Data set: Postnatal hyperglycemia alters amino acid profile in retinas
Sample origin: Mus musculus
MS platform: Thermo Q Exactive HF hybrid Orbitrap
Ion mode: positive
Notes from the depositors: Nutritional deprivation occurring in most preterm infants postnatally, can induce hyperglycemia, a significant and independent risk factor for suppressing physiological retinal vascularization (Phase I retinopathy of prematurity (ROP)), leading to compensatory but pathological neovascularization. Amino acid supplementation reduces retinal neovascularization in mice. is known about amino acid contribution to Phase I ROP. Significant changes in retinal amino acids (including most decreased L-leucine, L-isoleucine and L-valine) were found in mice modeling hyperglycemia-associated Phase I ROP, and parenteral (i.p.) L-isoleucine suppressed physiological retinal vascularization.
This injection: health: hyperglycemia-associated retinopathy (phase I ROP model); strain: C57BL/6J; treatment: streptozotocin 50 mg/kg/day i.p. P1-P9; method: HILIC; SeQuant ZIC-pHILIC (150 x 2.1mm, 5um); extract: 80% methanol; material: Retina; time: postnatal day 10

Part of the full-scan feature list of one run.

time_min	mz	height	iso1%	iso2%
5.56	251.989	1.2e5	-	-
5.56	253.022	9.2e4	-	-
5.56	269.160	7.5e4	-	-
5.56	303.925	7.3e4	-	-
5.56	182.081	5.9e4	-	-
5.56	173.081	5.2e4	-	-
5.56	164.038	4.0e4	-	-
5.59	150.077	2.6e5	9	-
5.59	324.023	9.7e4	-	-
5.59	236.091	7.1e4	-	-
5.59	178.086	4.5e4	-	-
5.61	136.090	7.0e4	-	-
5.61	198.025	6.9e4	-	-
5.61	174.128	4.0e4	-	-
5.63	268.341	1.4e5	-	-
5.63	170.081	1.3e5	-	-
5.63	232.090	1.2e5	-	-
5.63	302.917	1.1e5	-	-
5.63	117.066	9.8e4	-	-
5.63	206.084	4.6e4	-	-
5.63	218.154	3.9e4	-	-
5.65	178.053	3.8e5	-	-
5.65	190.107	1.5e5	-	-
5.65	136.033	9.4e4	-	-
5.65	136.076	8.0e4	-	-
5.65	282.191	4.9e4	-	-
5.70	267.867	1.0e5	-	-
5.70	100.040	9.7e4	-	-
5.70	232.092	8.8e4	-	-
5.70	246.079	6.9e4	-	-
5.70	267.797	4.4e4	-	-
5.70	112.076	4.0e4	-	-
5.72	237.090	2.4e5	-	-
5.72	128.071	1.4e5	-	-
5.72	232.219	1.0e5	-	-
5.72	178.072	6.7e4	-	-
5.72	236.113	4.8e4	-	-
5.72	212.152	4.2e4	-	-
5.72	186.936	3.9e4	-	-
5.74	230.084	2.1e5	-	-
5.74	268.420	8.5e4	-	-
5.76	214.036	4.2e5	-	-
5.76	269.187	2.3e5	-	-
5.76	119.035	1.7e5	-	-
5.76	267.943	1.4e5	-	-
5.76	309.130	7.8e4	-	-
5.76	268.018	7.5e4	-	-
5.76	557.182	5.6e4	-	-
5.76	268.048	5.3e4	-	-
5.76	275.159	4.5e4	-	-
5.76	182.060	4.5e4	-	-
5.76	261.144	4.3e4	-	-
5.76	268.407	4.0e4	-	-
5.76	628.317	4.0e4	-	-
5.79	178.053	4.1e5	8	7
5.79	136.090	1.7e5	-	-
5.79	98.072	1.5e5	-	-
5.79	504.187	1.5e5	-	-
5.79	271.598	1.2e5	-	-
5.79	101.071	8.9e4	-	-
5.79	140.082	7.7e4	-	-
5.79	312.068	7.5e4	-	-
5.79	330.123	6.2e4	-	-
5.79	110.072	5.5e4	-	-
5.79	286.176	4.6e4	-	-
5.79	245.113	4.3e4	-	-
5.79	330.025	4.2e4	-	-
5.81	294.100	3.6e5	12	-
5.81	371.081	1.5e5	-	-
5.81	269.322	1.0e5	-	-
5.81	266.893	1.0e5	-	-
5.81	543.187	9.6e4	26	-
5.81	160.043	5.7e4	-	-
5.81	279.159	5.3e4	-	-
5.81	203.102	4.0e4	-	-
5.83	133.999	1.5e5	-	-
5.83	293.103	1.2e5	-	-
5.83	160.062	9.4e4	-	-
5.83	67.151	8.5e4	-	-
5.83	173.128	5.3e4	-	-
5.83	226.193	4.5e4	-	-
5.83	346.081	4.4e4	-	-
5.83	904.769	4.2e4	-	-
5.85	134.055	1.8e5	-	-
5.85	267.787	8.5e4	-	-
5.85	304.915	7.1e4	-	-
5.85	628.322	5.4e4	-	-
5.85	271.105	5.2e4	-	-
5.85	172.152	4.7e4	-	-
5.88	266.901	7.5e4	-	-
5.88	269.314	6.9e4	-	-
5.88	267.800	5.9e4	-	-
5.88	155.118	5.2e4	-	-
5.88	327.008	4.7e4	-	-
5.88	176.057	4.6e4	-	-
5.88	109.051	4.5e4	-	-
5.88	329.005	4.3e4	-	-
5.88	353.430	4.2e4	-	-
5.88	260.161	4.2e4	-	-
5.88	235.012	3.9e4	-	-
5.90	134.000	1.9e5	-	-
5.90	268.037	5.4e4	-	-
5.90	461.622	4.4e4	-	-
5.92	277.184	2.3e5	-	-
5.92	220.176	1.7e5	-	-
5.92	268.264	1.6e5	-	-
5.92	225.948	1.0e5	-	-
5.92	267.797	5.3e4	-	-
5.92	283.955	4.2e4	-	-
5.94	190.107	1.7e5	-	-
5.94	177.991	1.3e5	-	-
5.94	100.022	1.2e5	-	-
5.94	272.599	4.8e4	-	-
5.94	257.149	4.2e4	-	-
5.94	246.170	3.9e4	-	-
5.96	175.054	4.7e5	-	-
5.96	209.041	1.0e5	-	-
5.96	88.007	4.9e4	-	-
5.96	137.026	4.3e4	-	-
5.96	137.031	4.0e4	-	-
5.98	185.111	2.4e5	-	-
5.98	135.027	1.3e5	-	-
5.98	373.081	5.1e4	-	-
6.01	140.030	8.5e4	-	-
6.01	199.973	8.3e4	-	-
6.01	179.061	5.7e4	-	-
6.01	495.200	5.7e4	-	-
6.01	135.024	5.4e4	-	-
6.03	91.026	3.1e5	-	-
6.03	180.102	2.7e5	13	-
6.03	258.108	1.7e5	-	-
6.03	274.164	1.3e5	-	-
6.03	257.113	1.2e5	-	-
6.03	247.111	7.9e4	-	-
6.03	81.045	6.8e4	-	-
6.03	172.133	5.3e4	-	-
6.03	339.345	4.4e4	-	-
6.05	137.059	3.9e5	-	-
6.05	176.037	5.5e4	-	-
6.05	88.007	5.2e4	-	-
6.05	267.788	4.0e4	-	-
6.07	222.793	5.6e4	66	-
6.07	223.107	4.0e4	-	-
6.09	220.177	4.1e5	10	-
6.09	136.091	3.8e5	7	-
6.09	221.095	6.0e4	-	-
6.09	260.161	5.0e4	-	-
6.11	184.097	2.9e5	-	-
6.11	238.107	1.7e5	23	-
6.11	139.050	1.4e5	-	-
6.11	314.091	1.4e5	-	-
6.11	304.074	5.0e4	-	-
6.13	264.082	2.6e5	-	-
6.13	246.114	1.6e5	-	-
6.13	124.040	1.3e5	-	-
6.13	324.091	1.1e5	-	-
6.13	177.088	9.9e4	-	-
6.13	200.139	7.5e4	38	-
6.13	234.982	5.8e4	-	-
6.15	355.172	3.7e5	14	-
6.15	461.210	3.0e5	16	-
6.15	139.018	8.7e4	-	-
6.15	176.071	7.7e4	-	-
6.15	347.149	4.4e4	-	-
6.15	234.918	4.2e4	-	-
6.17	160.097	4.1e5	8	-
6.17	215.139	3.1e5	-	-
6.17	258.074	1.5e5	-	-
6.17	293.074	1.2e5	-	-
6.17	311.127	1.0e5	-	-
6.17	346.073	4.2e4	-	-
6.19	242.113	3.5e5	10	-
6.19	220.176	3.4e5	-	-
6.19	453.188	6.8e4	-	-
6.19	323.181	4.4e4	-	-
6.22	182.056	6.5e4	-	-
6.24	136.091	3.4e5	-	-
6.24	220.060	2.0e5	-	-
6.24	310.176	9.0e4	16	-
6.24	233.113	6.0e4	-	-
6.24	146.117	5.6e4	-	-
6.26	158.117	3.6e5	9	-
6.26	271.092	3.1e5	-	-
6.26	276.126	2.0e5	-	-
6.26	328.139	1.1e5	21	-
6.28	178.053	3.3e5	6	-
6.28	136.033	2.4e5	-	-
6.28	74.061	2.4e5	-	-
6.28	114.055	6.8e4	-	-
6.30	333.176	8.1e4	-	-
6.30	251.988	5.3e4	-	-
6.33	114.044	3.0e5	-	-
6.33	211.996	2.3e5	-	-
6.33	275.075	1.5e5	16	-
6.33	139.042	5.0e4	-	-
6.33	176.029	4.1e4	-	-
6.35	188.054	8.7e4	-	-
6.37	186.076	1.1e5	-	-
6.37	253.093	5.5e4	-	-
6.37	154.047	4.1e4	-	-
6.40	168.032	2.7e5	-	-
6.40	227.029	7.0e4	-	-
6.40	187.144	6.8e4	-	-
6.40	187.107	4.5e4	-	-
6.42	279.131	2.7e5	10	-
6.42	218.196	1.3e5	-	-
6.42	226.068	8.5e4	-	-
6.42	366.152	4.1e4	-	-
6.44	136.048	4.6e5	-	-
6.44	86.061	4.0e5	-	-
6.44	126.022	1.9e5	-	-
6.44	171.076	1.4e5	10	-
6.44	190.014	1.3e5	-	-
6.44	138.055	1.0e5	-	-
6.44	85.029	9.7e4	-	-
6.44	167.069	8.7e4	-	-
6.44	423.084	5.1e4	-	-
6.44	185.059	5.1e4	-	-
6.46	206.048	1.8e5	-	-
6.46	200.091	1.6e5	10	-
6.46	325.154	9.8e4	-	-
6.46	471.099	6.8e4	-	-
6.46	380.117	5.2e4	-	-
6.49	289.040	2.6e5	11	-
6.49	240.084	8.6e4	-	-
6.49	166.034	5.8e4	-	-
6.49	192.086	5.1e4	-	-
6.49	129.104	4.4e4	-	-
6.49	315.158	3.9e4	-	-
6.51	193.095	1.6e5	15	-
6.51	218.081	1.2e5	-	-
6.51	434.083	5.0e4	-	-
6.51	144.102	4.5e4	-	-
6.51	206.102	3.9e4	-	-
6.53	456.066	4.5e5	15	-
6.53	250.051	1.3e5	-	-
6.53	215.048	1.1e5	-	-
6.53	220.142	9.6e4	-	-
6.53	189.123	9.4e4	-	-
6.53	198.043	8.1e4	-	-
6.53	700.136	4.7e4	-	-
6.53	202.155	4.1e4	-	-
6.56	226.082	3.9e5	10	-
6.56	478.147	3.2e5	19	-
6.56	256.027	2.4e5	-	-
6.56	273.054	2.0e5	12	-
6.56	188.037	1.9e5	-	-
6.56	248.064	1.3e5	-	-
6.56	295.036	1.0e5	-	-
6.56	255.145	8.6e4	-	-
6.56	211.105	5.3e4	-	-
6.58	141.096	1.9e5	-	-
6.58	144.065	1.6e5	-	-
6.58	218.197	1.3e5	-	-
6.58	371.032	1.1e5	-	-
6.58	192.105	1.1e5	-	-
6.58	212.151	1.0e5	-	-
6.58	489.146	9.2e4	-	-
6.58	245.149	7.6e4	-	-
6.58	317.017	6.5e4	-	-
6.58	175.108	5.9e4	-	-
6.58	251.102	5.4e4	-	-
6.58	242.007	5.3e4	-	-
6.58	261.121	5.0e4	-	-
6.58	327.149	4.8e4	-	-
6.61	486.076	1.3e5	-	-
6.61	561.088	5.7e4	-	-
6.61	96.009	4.6e4	-	-
6.64	322.102	2.1e5	10	-
6.64	158.081	1.9e5	-	-
6.64	174.076	1.3e5	-	-
6.64	154.061	8.9e4	-	-
6.64	468.066	7.4e4	-	-
6.64	156.065	5.9e4	-	-
6.64	876.317	4.2e4	-	-
6.64	237.087	4.2e4	-	-
6.64	777.180	3.9e4	-	-
6.66	300.120	3.5e5	9	-
6.66	326.146	3.1e5	-	-
6.66	511.128	2.4e5	-	-
6.66	152.038	2.2e5	-	-
6.66	533.110	2.0e5	27	-
6.66	136.087	1.6e5	-	-
6.66	410.156	1.4e5	31	-
6.66	519.114	1.4e5	-	-
6.66	105.043	1.1e5	-	-
6.66	250.104	9.6e4	-	-
6.66	97.077	9.1e4	-	-
6.66	142.063	8.6e4	-	-
6.66	449.010	8.4e4	-	-
6.66	283.140	8.3e4	-	-
6.66	70.066	7.2e4	-	-
6.66	346.132	6.1e4	-	-
6.66	143.070	6.1e4	-	-
6.66	269.074	6.0e4	-	-
6.66	566.172	5.5e4	-	-
6.66	256.165	4.8e4	-	-
6.66	308.085	4.4e4	-	-
6.66	198.124	4.1e4	-	-
6.69	120.104	3.7e5	8	-
6.69	181.053	2.9e5	-	-
6.69	330.059	2.8e5	13	-
6.69	454.120	2.1e5	-	-
6.69	205.064	1.9e5	12	-
6.69	141.096	1.8e5	-	-
6.69	194.084	1.3e5	-	-
6.69	413.124	1.3e5	-	-
6.69	318.191	1.0e5	-	-
6.69	257.059	8.0e4	-	-
6.69	240.032	7.8e4	-	-
6.69	320.096	7.8e4	-	-
6.69	121.078	7.2e4	-	-
6.69	479.052	6.0e4	-	-
6.69	302.171	5.5e4	-	-
6.69	438.132	5.4e4	-	-
6.69	192.069	5.2e4	-	-
6.69	279.041	4.4e4	-	-
6.69	121.065	4.1e4	-	-
6.72	158.117	3.4e5	12	-
6.72	91.055	1.9e5	-	-
6.72	166.202	1.7e5	-	-
6.72	212.038	1.1e5	-	-
6.72	172.116	1.0e5	-	-
6.72	244.063	1.0e5	-	-
6.72	214.064	8.0e4	-	-
6.72	404.218	6.9e4	-	-
6.72	105.070	6.4e4	-	-
6.72	258.170	6.2e4	-	-
6.72	102.047	5.3e4	-	-
6.72	84.045	3.9e4	-	-
6.74	251.125	2.5e5	-	-
6.74	166.203	2.2e5	-	-
6.74	166.051	2.0e5	-	-
6.74	165.969	1.8e5	-	-
6.74	148.075	1.2e5	-	-
6.74	403.097	1.1e5	-	-
6.74	188.068	9.8e4	-	-
6.74	212.149	7.1e4	-	-
6.74	120.152	6.6e4	-	-
6.74	120.009	5.9e4	-	-
6.74	277.184	5.8e4	-	-
6.74	120.128	4.6e4	-	-
6.74	103.036	4.2e4	-	-
6.76	190.086	3.1e5	-	-
6.76	331.165	1.7e5	-	-
6.76	176.155	1.7e5	-	-
6.76	302.218	1.7e5	-	-
6.76	121.078	1.1e5	-	-
6.76	132.102	8.6e4	-	-
6.76	119.073	6.8e4	-	-
6.76	876.118	6.4e4	-	-
6.76	72.045	5.6e4	-	-
6.76	277.118	5.1e4	-	-
6.79	377.174	2.0e5	-	-
6.79	149.023	1.8e5	-	-
6.79	252.123	1.7e5	-	-
6.79	182.048	8.2e4	-	-
6.79	158.090	8.2e4	-	-
6.79	217.140	8.2e4	-	-
6.79	133.842	6.0e4	-	-
6.79	100.530	4.8e4	-	-
6.81	276.180	3.8e5	-	-
6.81	167.083	3.8e5	-	-
6.81	302.029	2.4e5	-	-
6.81	128.101	2.2e5	-	-
6.81	158.991	2.2e5	-	-
6.81	246.133	2.0e5	-	-
6.81	227.139	1.5e5	-	-
6.81	210.050	1.3e5	-	-
6.81	466.098	1.1e5	-	-
6.81	177.000	1.1e5	-	-
6.81	140.079	9.6e4	-	-
6.81	93.070	5.9e4	-	-
6.81	165.496	4.8e4	-	-
6.81	77.039	4.3e4	-	-
6.81	329.005	4.1e4	-	-
6.81	88.356	3.9e4	-	-
6.84	120.105	4.6e5	-	-
6.84	303.122	4.4e5	15	-
6.84	137.104	3.1e5	-	-
6.84	111.081	2.3e5	-	-
6.84	176.156	1.7e5	-	-
6.84	176.072	1.6e5	-	-
6.84	331.128	1.4e5	-	-
6.84	294.154	1.4e5	-	-
6.84	307.151	1.3e5	-	-
6.84	137.157	1.0e5	-	-
6.84	136.934	9.8e4	-	-
6.84	169.084	8.6e4	-	-
6.84	178.118	7.9e4	-	-
6.84	352.124	7.4e4	-	-
6.84	138.030	6.9e4	-	-
6.84	305.660	6.6e4	-	-
6.84	247.092	5.8e4	-	-
6.84	88.357	5.8e4	-	-
6.87	120.058	3.7e5	-	-
6.87	311.148	2.9e5	-	-
6.87	302.031	2.2e5	-	-
6.87	158.992	2.0e5	-	-
6.87	294.974	1.3e5	-	-
